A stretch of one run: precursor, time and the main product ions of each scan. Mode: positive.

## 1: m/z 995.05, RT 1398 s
657.56(100)
927.78(41)
909.89(41)
449.36(32)
713.56(29)
639.52(26)
515.54(13)
621.48(9)
529.36(6)
435.42(5)
543.79(4)
471.49(4)
387.28(3)
443.37(3)
945.68(3)

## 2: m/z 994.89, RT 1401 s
657.65(100)
909.73(76)
639.52(50)
621.59(48)
927.74(46)
449.36(36)
713.55(22)
671.64(10)
711.77(9)
431.37(8)
395.32(7)
656.95(6)
585.78(6)
731.21(6)
945.80(5)
561.44(5)
640.26(5)
503.34(5)
451.67(5)
413.29(5)
603.61(4)
429.51(4)
287.38(4)
531.50(4)
369.46(4)
437.30(3)
595.74(3)
668.73(3)

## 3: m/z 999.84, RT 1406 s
981.82(100)
982.93(37)
955.94(16)
949.67(5)
967.68(5)
957.03(4)
729.48(3)

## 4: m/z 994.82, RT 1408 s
657.63(100)
927.68(76)
639.65(69)
449.33(39)
621.64(38)
909.85(36)
713.87(31)
713.24(13)
431.42(11)
331.47(11)
945.85(10)
653.67(8)
515.39(7)
595.50(7)
577.54(7)
513.54(6)
443.08(6)
389.42(5)
357.47(5)
731.88(5)
603.81(5)
529.45(4)
425.77(4)
387.30(4)
601.56(4)
339.30(4)
319.34(4)

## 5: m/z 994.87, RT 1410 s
639.50(100)
657.50(99)
927.76(76)
909.80(62)
621.66(39)
449.41(39)
713.86(30)
713.23(26)
429.51(16)
945.96(14)
891.85(14)
451.65(12)
431.48(10)
577.52(10)
453.46(9)
731.57(9)
595.59(8)
301.34(8)
425.58(7)
531.33(6)
659.33(6)
407.70(6)
401.87(5)
391.17(5)
305.50(5)
653.64(5)
579.72(4)
355.45(4)

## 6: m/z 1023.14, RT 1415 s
937.66(100)
639.60(72)
741.54(65)
657.63(64)
955.79(59)
621.69(50)
449.28(40)
671.39(24)
973.84(21)
653.38(16)
545.58(15)
387.62(12)
956.97(12)
938.73(10)
689.75(9)
463.41(9)
331.10(9)
389.30(8)
577.72(8)
919.53(7)
489.56(7)
752.54(7)
569.59(7)
481.50(7)
609.95(7)
431.34(7)
433.20(6)
471.46(6)

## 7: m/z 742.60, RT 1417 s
657.61(100)
675.55(46)
449.40(24)
461.43(18)
639.47(13)
407.25(6)
621.51(4)
643.70(3)

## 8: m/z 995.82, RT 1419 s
928.83(100)
658.72(69)
910.92(69)
640.66(51)
622.63(44)
657.69(35)
714.70(30)
450.31(27)
331.19(20)
449.38(18)
671.49(17)
621.56(16)
910.21(14)
639.57(13)
713.66(13)
431.32(12)
469.42(7)
443.55(6)
429.50(6)
532.55(6)
672.89(6)
515.71(6)
430.33(6)
946.48(5)
518.61(5)
425.73(5)
505.35(5)
977.95(5)

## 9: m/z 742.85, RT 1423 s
657.54(100)
675.50(62)
449.38(24)
658.59(22)
639.52(18)
461.44(17)
676.64(14)
621.58(5)
450.28(3)

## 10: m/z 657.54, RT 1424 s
639.51(100)
621.63(70)
443.47(27)
497.37(22)
613.57(13)
640.49(11)
429.56(10)
389.38(10)
595.59(10)
515.35(10)
257.24(10)
229.24(8)
247.09(8)
253.24(7)
233.34(7)
375.32(7)
557.47(6)
387.52(6)
331.56(6)
487.18(5)
479.39(5)
327.23(5)
439.73(5)
577.71(5)
319.08(5)
603.55(4)
273.39(4)
393.51(4)

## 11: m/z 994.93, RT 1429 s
657.54(100)
927.76(93)
639.59(74)
449.44(56)
909.74(55)
713.69(48)
621.63(42)
945.62(12)
431.49(7)
531.53(7)
595.67(6)
603.42(6)
443.47(6)
601.42(5)
331.22(5)
497.56(4)
389.26(4)
451.46(4)
429.49(4)
405.35(4)
413.45(3)
387.44(3)
515.27(3)
689.53(3)
513.53(3)

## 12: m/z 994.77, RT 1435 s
657.61(100)
927.76(92)
639.52(79)
909.82(67)
713.66(49)
449.29(40)
621.57(33)
945.75(10)
429.39(7)
443.55(7)
515.48(6)
531.39(6)
603.49(6)
891.72(5)
469.38(5)
405.37(5)
671.60(4)
331.41(4)
595.56(4)
431.47(4)
577.58(4)
601.27(4)
425.49(4)
413.47(3)
451.45(3)
689.70(3)
389.25(3)

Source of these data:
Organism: Celastrus orbiculatus
Acquired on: Thermo LTQ
Title: 20200424 Celastrace orbiculatus CBNU
Keywords: Dihydroagarofuran
Accession: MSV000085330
